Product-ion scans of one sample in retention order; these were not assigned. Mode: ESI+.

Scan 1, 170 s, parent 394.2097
- 30-100%: 231.126 / 110.073 / 158.976 / 255.939 / 182.077 / 334.164 / 252.071 / 225.100 / 111.078 / 177.135 / 259.008 / 324.958 / 362.183 / 328.829 / 140.102 / 306.124 / 189.069 / 317.002 / 84.084 / 207.082 / 230.932 / 392.179

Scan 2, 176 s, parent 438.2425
- 30-100%: 438.243
- 5-30%: 268.124 / 191.083 / 362.902 / 113.005 / 98.094 / 179.069 / 186.126 / 161.081 / 160.043 / 192.921 / 196.976 / 328.130 / 265.044 / 319.772 / 281.197 / 192.846 / 248.890 / 434.978 / 318.852 / 296.990 / 318.948

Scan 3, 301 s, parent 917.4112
- 30-100%: 342.159 / 479.292 / 723.225 / 758.403 / 526.028 / 511.804 / 615.981 / 734.765 / 228.095 / 314.208 / 740.185 / 310.133 / 503.893 / 836.884 / 737.812 / 293.135 / 783.928 / 607.916 / 372.235 / 554.587 / 677.975 / 412.004

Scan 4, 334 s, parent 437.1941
- 30-100%: 437.192
- 5-30%: 159.011 / 308.120 / 210.097 / 271.838 / 275.034 / 435.231 / 225.052 / 213.087 / 341.247 / 211.040 / 404.258 / 338.148 / 119.084 / 305.130 / 351.186 / 355.225 / 272.147 / 197.872 / 195.100 / 264.899 / 435.475

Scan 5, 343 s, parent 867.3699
- 30-100%: 453.170 / 454.173
- 5-30%: 455.164 / 437.191 / 733.999 / 752.076 / 438.197 / 785.777 / 593.010 / 347.004 / 330.196 / 412.053 / 638.533 / 657.030 / 607.043 / 580.964 / 668.962 / 725.777 / 514.781 / 666.676 / 728.978 / 263.161

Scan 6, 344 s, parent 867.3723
- 30-100%: 453.167 / 454.174 / 455.169
- 5-30%: 437.186 / 437.199 / 135.015 / 574.976 / 828.984 / 310.862 / 534.092 / 744.680 / 456.173 / 265.054 / 345.945 / 235.983 / 255.017 / 343.178 / 454.314 / 572.828 / 715.000 / 450.048 / 457.893

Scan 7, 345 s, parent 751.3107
- 30-100%: 437.190 / 438.198
- 5-30%: 337.098 / 578.064 / 339.106 / 355.168 / 336.195 / 440.209 / 186.031 / 464.930 / 748.798 / 200.856 / 477.965 / 426.746 / 467.991 / 486.767 / 597.039 / 453.268 / 669.991 / 439.200 / 257.139 / 401.812

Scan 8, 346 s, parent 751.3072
- 30-100%: 437.196 / 438.200
- 5-30%: 337.100 / 194.886 / 439.198 / 605.530 / 340.161 / 338.129 / 259.254 / 163.034 / 336.081 / 333.274 / 336.260 / 456.366 / 164.936 / 670.191 / 448.072 / 419.174 / 490.792 / 459.182 / 446.319 / 229.156

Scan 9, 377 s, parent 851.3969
- 30-100%: 437.195
- 5-30%: 438.196 / 439.200 / 380.027 / 301.881 / 103.061 / 184.077 / 337.110 / 605.819 / 458.152 / 808.017 / 547.067 / 340.832 / 407.185 / 140.069 / 421.089 / 510.002 / 662.427 / 669.116 / 340.913 / 499.165 / 435.990

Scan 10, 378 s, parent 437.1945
- 30-100%: 437.194
- 5-30%: 303.125 / 120.091 / 143.063 / 259.129 / 183.060 / 371.162 / 164.928 / 375.190 / 332.900 / 259.942 / 227.039 / 236.971 / 163.055 / 291.191 / 297.154 / 252.838 / 435.293 / 418.852 / 334.127 / 369.158 / 261.126

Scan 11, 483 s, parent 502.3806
- 30-100%: 502.381
- 5-30%: 455.290 / 175.030 / 167.043 / 140.903 / 485.339 / 122.938 / 162.044 / 429.127 / 373.119 / 248.921 / 394.296 / 279.895 / 134.014 / 330.150 / 280.301 / 402.247 / 337.151

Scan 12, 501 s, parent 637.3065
- 30-100%: 581.244 / 582.247 / 393.090
- 5-30%: 337.024 / 525.184 / 637.308 / 526.183 / 394.088 / 147.115 / 469.118 / 239.045 / 583.248 / 189.160 / 393.150 / 283.264

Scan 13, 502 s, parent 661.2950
- 30-100%: 659.290
- 5-30%: 657.673 / 244.096 / 251.008 / 661.300 / 460.969 / 220.008 / 521.283 / 221.136 / 267.107 / 316.050 / 176.062 / 393.081 / 641.315 / 571.317 / 227.141 / 367.068 / 385.792 / 441.144 / 592.492 / 414.843 / 469.158

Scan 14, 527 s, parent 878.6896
- 30-100%: 184.073
- 5-30%: 594.750 / 876.667 / 447.737 / 162.999 / 121.128 / 569.759 / 763.514 / 313.050 / 190.016 / 732.719 / 158.958 / 88.972 / 459.907 / 168.042 / 620.543 / 838.680 / 421.861 / 618.490 / 132.987 / 140.067 / 355.184

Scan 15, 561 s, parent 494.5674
- 30-100%: 494.568
- 5-30%: 135.010 / 238.004 / 184.888 / 242.298 / 251.049 / 177.109 / 350.271 / 252.867 / 289.326 / 82.945 / 261.195 / 140.067 / 492.531 / 162.997 / 366.178 / 245.113 / 203.071 / 299.125 / 210.097 / 253.892 / 242.843

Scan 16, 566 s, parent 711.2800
- 30-100%: 643.296 / 644.297 / 645.305
- 5-30%: 509.188 / 643.425 / 242.835 / 313.106 / 303.950 / 301.774 / 515.102 / 88.050 / 479.352 / 575.028 / 402.729 / 447.875 / 471.882 / 635.458 / 89.109 / 377.087 / 182.995 / 283.260 / 310.845

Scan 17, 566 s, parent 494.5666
- 30-100%: 494.567 / 184.888
- 5-30%: 306.136 / 195.022 / 419.253 / 282.174 / 147.016 / 124.053 / 362.262 / 252.869 / 151.115 / 133.070 / 290.117 / 299.028 / 164.903 / 191.185 / 363.200 / 237.099 / 283.260 / 310.827 / 147.931 / 298.345

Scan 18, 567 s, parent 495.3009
- 30-100%: 495.301
- 5-30%: 184.891 / 492.564 / 411.230 / 307.137 / 307.105 / 250.076 / 158.960 / 213.025 / 226.076 / 242.851 / 207.136 / 251.055 / 416.240 / 439.200 / 133.086 / 270.314 / 296.931 / 475.365 / 377.828 / 240.281 / 307.168

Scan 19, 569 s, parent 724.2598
- 30-100%: 683.233 / 684.243 / 686.236
- 5-30%: 685.233 / 627.163 / 137.101 / 565.252 / 135.005 / 257.139 / 346.795 / 585.687 / 227.992 / 302.793 / 665.043 / 101.068 / 253.106 / 294.944 / 381.124 / 308.290 / 591.175 / 276.866 / 301.077

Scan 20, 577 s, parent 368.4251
- 30-100%: 368.425
- 5-30%: 350.208 / 178.987 / 161.094 / 168.004 / 87.982 / 240.285 / 213.113 / 121.049 / 341.175 / 312.207 / 298.115 / 177.840 / 230.133 / 271.158 / 330.186 / 352.358 / 352.384 / 185.887 / 269.093
- 0-5%: 197.130 / 336.819

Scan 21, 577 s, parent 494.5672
- 30-100%: 494.571
- 5-30%: 185.885 / 184.889 / 85.101 / 128.956 / 216.920 / 419.218 / 127.078 / 267.982 / 101.058 / 193.114 / 422.960 / 315.097 / 227.982 / 181.009 / 381.335 / 87.974 / 270.320 / 104.008 / 240.272 / 360.151 / 289.918

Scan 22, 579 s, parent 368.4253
- 30-100%: 368.426
- 5-30%: 270.144 / 164.029 / 210.083 / 324.328 / 310.183 / 175.030 / 176.068 / 167.008 / 184.889 / 195.970 / 213.110 / 174.045 / 151.010 / 265.300
- 0-5%: 232.922 / 162.997 / 313.177 / 366.806 / 230.990 / 274.909 / 232.943

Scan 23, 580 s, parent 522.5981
- 30-100%: 522.600
- 5-30%: 177.087 / 80.948 / 281.917 / 167.044 / 135.001 / 244.855 / 184.886 / 270.317
- 0-5%: 83.086 / 320.854 / 153.064 / 330.663 / 342.778 / 355.975 / 151.008 / 255.930 / 165.026 / 152.008 / 275.951 / 520.164 / 168.951

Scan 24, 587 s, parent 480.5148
- 30-100%: 480.515
- 5-30%: 184.886 / 135.001 / 256.266 / 284.292 / 144.138 / 256.295 / 351.216 / 361.351 / 88.071 / 162.054 / 186.183 / 213.935 / 237.985 / 337.099 / 147.011 / 228.234 / 269.252 / 139.115 / 219.919 / 242.843 / 257.263

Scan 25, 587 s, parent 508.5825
- 30-100%: 508.582
- 5-30%: 242.849 / 256.302 / 148.013 / 351.030 / 256.262 / 227.891 / 214.936 / 381.331 / 104.030 / 400.287 / 502.257 / 269.304
- 0-5%: 505.550 / 111.112 / 191.023 / 426.200 / 445.283 / 124.931 / 229.051 / 341.214 / 384.840

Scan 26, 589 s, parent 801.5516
- 30-100%: 219.173 / 184.071
- 5-30%: 220.178 / 157.126 / 300.808 / 490.396 / 256.834 / 298.022 / 369.926 / 512.817 / 55.061 / 146.972 / 696.731 / 279.921 / 418.055 / 798.606 / 320.028 / 137.962 / 523.664 / 151.010 / 403.207 / 630.821

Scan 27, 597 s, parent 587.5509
- 30-100%: 587.549
- 5-30%: 556.560 / 218.915 / 184.880 / 304.891 / 190.921 / 256.952 / 148.960 / 232.973 / 352.895 / 294.901 / 365.121 / 80.949 / 158.968 / 124.943 / 333.017 / 200.870 / 311.915 / 384.778 / 437.187 / 215.006 / 381.362

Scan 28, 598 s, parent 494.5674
- 30-100%: 494.568
- 5-30%: 184.895 / 242.279 / 147.016 / 268.090 / 104.013 / 284.863 / 162.998 / 270.144 / 132.999 / 253.928 / 337.111 / 312.833 / 255.279 / 201.088 / 201.043 / 270.245 / 303.955 / 223.118 / 231.027 / 393.220 / 428.227

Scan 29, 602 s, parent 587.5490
- 30-100%: 587.549
- 5-30%: 158.963 / 226.951 / 218.927 / 182.960 / 295.898 / 422.007 / 89.888 / 385.038 / 167.041 / 93.063 / 296.007 / 205.078 / 120.004 / 191.006 / 492.123 / 389.824 / 489.282 / 108.081 / 336.777 / 87.979 / 251.937

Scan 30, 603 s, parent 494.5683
- 30-100%: 494.569
- 5-30%: 184.888 / 242.245 / 309.108 / 162.051 / 365.168 / 296.326 / 87.981 / 185.137 / 302.933 / 186.884 / 162.997 / 256.165 / 88.075 / 311.897 / 395.924 / 336.330 / 139.113 / 253.047 / 307.113 / 291.154 / 158.965

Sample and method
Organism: Homo sapiens
Instrument: maXis
Run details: material: mouth rinse; method: C18 reversed-phase, positive ESI, maXis qTOF
Project: Cross Sectional CF Sputum Samples
Repository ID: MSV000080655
